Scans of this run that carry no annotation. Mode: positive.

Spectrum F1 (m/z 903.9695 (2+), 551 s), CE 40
m/z 218.0860;65, 218.1130;51, 286.9905;100, 300.9713;43, 483.2475;45, 542.3187;80, 543.3222;25, 1061.6447;24

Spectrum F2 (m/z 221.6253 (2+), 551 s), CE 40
m/z 55.0549;7, 57.0706;5, 58.0659;97, 67.0549;47, 69.0706;11, 79.0549;11, 81.0705;91, 82.0738;4, 83.0859;7, 90.9771;61, 91.0548;5, 93.0704;15, 95.0860;100, 96.0810;10, 96.0891;7, 97.1014;4, 104.1072;4, 105.0699;6, 107.0861;10, 109.1015;53, 110.1045;6, 119.0854;6, 121.1016;23, 123.1170;23, 133.1010;8, 135.1168;7, 137.1330;11, 138.0913;12, 147.1169;8, 148.0756;5, 151.1482;4, 160.0759;6, 161.1325;5, 162.1282;5, 203.1795;19, 218.0642;4

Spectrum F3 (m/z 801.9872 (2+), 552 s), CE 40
m/z 123.3816;9, 194.6761;8, 210.7531;9, 244.4007;8, 276.0607;8, 300.9631;100, 483.2446;34, 542.3196;55, 543.3286;10, 611.7577;11, 712.8872;10, 713.0135;22, 807.6595;9

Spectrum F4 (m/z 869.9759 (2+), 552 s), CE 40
m/z 146.9821;28, 300.9405;83, 300.9848;100, 483.2484;32, 502.7545;19, 542.3242;52, 711.8043;45, 871.5320;28, 1730.8877;21

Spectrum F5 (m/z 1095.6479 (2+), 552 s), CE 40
m/z 213.8913;100, 289.5447;6, 300.9729;28, 365.2153;5, 483.2466;20, 542.3196;23, 543.3251;6, 586.6899;6, 1061.6348;17, 1130.2383;7

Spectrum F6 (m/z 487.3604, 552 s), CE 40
m/z 104.1072;1, 118.9204;1, 136.9311;6, 154.9416;6, 172.9524;3, 192.9582;1, 210.9682;4, 228.9788;2, 300.9820;1, 305.1579;1, 319.1943;2, 337.2070;1, 455.1867;6, 456.1894;1, 473.1972;11, 474.2000;1, 487.3601;100

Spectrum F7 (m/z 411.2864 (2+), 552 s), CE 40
m/z 67.0549;17, 69.0705;15, 81.0704;18, 83.0861;15, 86.0969;54, 95.0860;13, 104.1073;55, 109.1017;7, 121.5359;9, 125.0000;20, 140.5432;23, 149.5487;100, 150.0495;18, 156.5564;18, 158.5542;9, 163.0156;13, 184.0734;18, 214.1093;16, 240.0997;21, 243.1532;26, 243.6475;9, 252.1593;9, 271.6581;95, 272.1593;29, 272.6583;9, 280.0792;14, 280.6637;17, 319.1943;63, 320.1979;11, 320.2435;26, 337.2045;41, 339.2196;15, 411.2861;35, 502.3286;58, 503.3321;18, 504.3429;17

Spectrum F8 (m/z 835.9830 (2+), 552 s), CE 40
m/z 146.9819;41, 213.6286;100, 300.9644;25, 387.9165;6, 441.2839;8, 483.2499;19, 542.3206;38, 563.5141;5, 627.3150;5, 630.5615;6, 652.5419;14, 776.5286;36, 777.5385;15, 827.0547;5, 872.3824;6

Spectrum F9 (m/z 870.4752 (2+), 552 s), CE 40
m/z 146.9811;18, 209.7000;16, 269.5785;19, 300.9350;35, 300.9772;100, 354.5753;17, 392.5093;18, 483.2481;26, 542.3231;30, 710.3254;52, 763.5333;18, 1119.7997;16, 1268.0485;17

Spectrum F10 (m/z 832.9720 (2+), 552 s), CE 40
m/z 186.9254;8, 214.4188;27, 214.4443;100, 251.8302;9, 283.0195;54, 300.9493;17, 300.9898;14, 339.5005;8, 387.2670;9, 470.9469;9, 483.2430;22, 500.7255;9, 542.3217;27, 577.2012;11, 671.2962;9, 865.7074;8, 958.9657;9, 1266.8298;9

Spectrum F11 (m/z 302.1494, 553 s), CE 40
m/z 216.5645;100

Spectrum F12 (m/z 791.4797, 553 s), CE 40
m/z 86.0971;5, 104.1074;15, 124.9378;8, 176.9930;5, 184.0736;5, 195.0037;6, 198.9745;100, 216.9855;6, 791.4822;41

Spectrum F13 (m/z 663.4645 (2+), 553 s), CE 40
m/z 104.1073;5, 216.4714;1, 216.4915;1, 216.5122;1, 300.9315;1, 300.9785;1, 327.0774;1, 439.2030;1, 461.2050;1, 481.2601;1, 495.2675;1, 502.3298;1, 503.3332;1, 504.3448;1, 551.3289;1, 607.3857;1, 663.4641;100, 712.2838;1

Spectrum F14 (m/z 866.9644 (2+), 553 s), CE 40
m/z 125.0003;22, 180.9573;13, 184.0743;11, 198.9687;11, 213.4650;28, 213.4879;100, 213.5100;86, 213.5366;19, 268.0281;14, 300.9160;8, 300.9312;12, 300.9684;69, 319.1951;20, 376.9277;10, 409.3703;10, 502.3288;39, 586.2866;11, 820.5143;24, 1097.5199;10, 1203.8054;11

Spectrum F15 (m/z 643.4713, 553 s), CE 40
m/z 84.9603;14, 214.2563;7, 300.9557;5, 316.1953;12, 318.2106;38, 334.2057;8, 336.2212;65, 337.2254;4, 364.2159;100, 365.2190;7

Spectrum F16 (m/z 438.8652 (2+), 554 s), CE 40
m/z 159.6088;50, 160.1105;8, 168.6140;64, 169.1158;10, 175.6221;9, 299.2366;100, 299.7384;33

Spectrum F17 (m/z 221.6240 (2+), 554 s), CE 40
m/z 55.0550;7, 57.0707;5, 58.0659;36, 67.0549;41, 69.0706;10, 79.0548;10, 81.0705;81, 82.0739;5, 83.0861;7, 90.9772;23, 91.0548;5, 93.0704;10, 95.0860;100, 96.0891;6, 105.0701;6, 107.0858;9, 109.1015;56, 110.1045;4, 119.0859;6, 121.1014;19, 123.1171;24, 133.1014;8, 135.1172;8, 137.1324;10, 138.0910;4, 147.1168;7, 151.1482;5, 161.1322;5, 203.1799;16

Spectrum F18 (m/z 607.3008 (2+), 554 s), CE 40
m/z 86.0970;15, 95.0859;6, 101.1773;5, 104.1074;100, 105.1107;17, 115.4732;6, 203.0073;6, 221.6477;11, 221.6692;12, 244.2714;6, 287.7782;5, 296.5320;5, 300.9655;18, 323.1867;8, 329.5782;6, 337.2080;7, 341.1971;8, 480.5519;5, 483.2483;8, 523.1808;7, 561.2908;11, 607.2936;15, 626.2704;6, 734.2668;6

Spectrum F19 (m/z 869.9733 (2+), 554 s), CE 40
m/z 146.9818;10, 154.7628;10, 162.9462;12, 163.0163;12, 180.9581;13, 184.0738;11, 213.4082;10, 213.4336;12, 213.4724;30, 213.4952;100, 213.5168;72, 213.5302;9, 213.5451;15, 213.5759;15, 213.6054;9, 214.6859;10, 300.9642;69, 432.4224;9, 542.3193;11

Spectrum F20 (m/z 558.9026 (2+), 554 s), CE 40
m/z 81.0705;27, 83.0860;13, 86.0970;18, 93.0702;6, 95.0861;28, 97.1015;9, 104.1074;69, 109.1015;22, 112.9911;7, 114.0915;6, 121.1012;10, 123.1172;9, 128.1068;6, 129.5244;11, 133.1012;6, 135.1165;7, 147.1168;9, 148.5325;14, 149.1325;6, 157.5378;24, 180.9583;6, 184.0738;10, 213.4890;23, 216.0596;6, 216.0798;8, 245.2269;24, 256.2639;8, 263.2370;52, 279.6471;100, 280.1483;15, 280.2636;61, 300.9722;7, 319.1946;23, 337.2064;12, 499.2212;17, 506.7360;12

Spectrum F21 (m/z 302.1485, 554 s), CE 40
m/z 214.6611;100

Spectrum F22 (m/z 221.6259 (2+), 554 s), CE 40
m/z 55.0551;6, 57.0707;4, 58.0659;39, 67.0549;41, 69.0705;10, 79.0547;9, 81.0705;85, 82.0738;5, 83.0861;8, 90.9771;25, 91.0547;5, 93.0705;11, 95.0860;100, 96.0891;6, 97.1019;5, 105.0703;7, 107.0859;9, 109.1015;54, 119.0857;6, 121.1014;17, 123.1170;25, 133.1012;8, 135.1169;6, 137.1327;10, 138.0912;5, 147.1169;8, 151.1478;5, 161.1324;5, 203.1796;17, 300.9590;11

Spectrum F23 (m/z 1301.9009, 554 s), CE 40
m/z 98.9847;5, 104.1073;21, 125.0000;22, 146.9818;5, 184.0734;100, 520.3398;20, 542.3213;7, 782.5680;36, 783.5720;4, 1301.9004;11

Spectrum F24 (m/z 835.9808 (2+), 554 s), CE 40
m/z 139.0247;16, 146.9819;95, 165.2374;15, 218.0783;28, 218.1034;85, 300.9687;36, 311.8239;17, 403.4113;14, 441.2824;30, 483.2443;29, 491.1915;15, 542.3231;57, 652.5406;53, 653.5458;32, 776.5302;100, 777.5410;26, 867.4402;16, 1023.0118;16, 1116.7101;17

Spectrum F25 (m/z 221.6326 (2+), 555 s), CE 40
m/z 55.0550;7, 57.0706;4, 58.0658;32, 67.0549;42, 69.0705;9, 79.0547;8, 81.0704;85, 82.0738;4, 83.0859;8, 90.9771;24, 91.0546;4, 93.0702;12, 95.0859;100, 96.0892;8, 97.1018;4, 105.0701;6, 107.0858;10, 109.1014;58, 110.1046;4, 119.0857;6, 121.1013;18, 123.1170;22, 133.1012;9, 135.1170;7, 137.1327;10, 147.1170;8, 151.1486;4, 203.1795;17, 213.5910;11

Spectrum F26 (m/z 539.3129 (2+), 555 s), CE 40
m/z 86.0969;20, 104.1072;100, 125.0000;4, 180.9572;6, 184.0734;8, 319.1939;9, 337.2052;5, 473.1973;5, 502.3285;7, 509.7765;8, 539.3141;87, 974.5163;6

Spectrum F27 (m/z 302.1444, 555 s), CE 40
m/z 215.7817;100

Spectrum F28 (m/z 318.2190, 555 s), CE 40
m/z 56.9655;67, 71.9526;11, 96.9839;48, 97.9918;11, 109.9916;77, 114.9946;18, 124.0071;8, 128.0020;72, 141.0222;13, 142.0176;21, 146.0126;18, 152.0381;8, 155.0374;8, 156.0335;7, 160.0275;8, 170.0490;21, 171.0571;7, 173.0491;6, 184.0646;25, 185.0728;11, 189.0675;6, 198.0805;9, 202.0756;7, 203.0832;9, 216.0928;18, 220.1011;10, 224.0959;13, 226.1121;11, 234.1180;6, 238.1115;47, 240.1269;27, 252.1270;30, 258.1409;8, 266.1429;16, 314.1791;19, 316.1948;100

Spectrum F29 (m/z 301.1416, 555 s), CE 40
m/z 55.0550;2, 60.9584;1, 69.0707;1, 160.1113;2, 162.1075;2, 169.1162;3, 170.1160;2, 189.8456;1, 245.0774;2, 301.1408;100

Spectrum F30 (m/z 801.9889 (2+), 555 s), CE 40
m/z 127.0394;16, 146.9815;48, 159.5339;15, 184.0735;37, 300.9489;100, 300.9921;22, 335.6238;16, 337.2743;19, 466.6063;16, 483.2452;54, 519.2913;26, 520.2971;76, 521.3008;100, 522.3087;62, 523.3159;67, 542.3218;74, 543.3275;25, 710.1603;45, 743.4700;19, 816.6611;18, 1555.2645;23, 1567.8398;18

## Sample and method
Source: Triticum aestivum
MS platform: Thermo Q Exactive HF-X Orbitrap
Sample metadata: extract: 80% methanol; strain: Zhoumai 22; method: positive polarity, C18; material: grain; sample source: wheat grains; chromatography: Reversed phase; Thermo Hypersil GOLD C18 (100 x 2.1mm, 1.9um)
Study: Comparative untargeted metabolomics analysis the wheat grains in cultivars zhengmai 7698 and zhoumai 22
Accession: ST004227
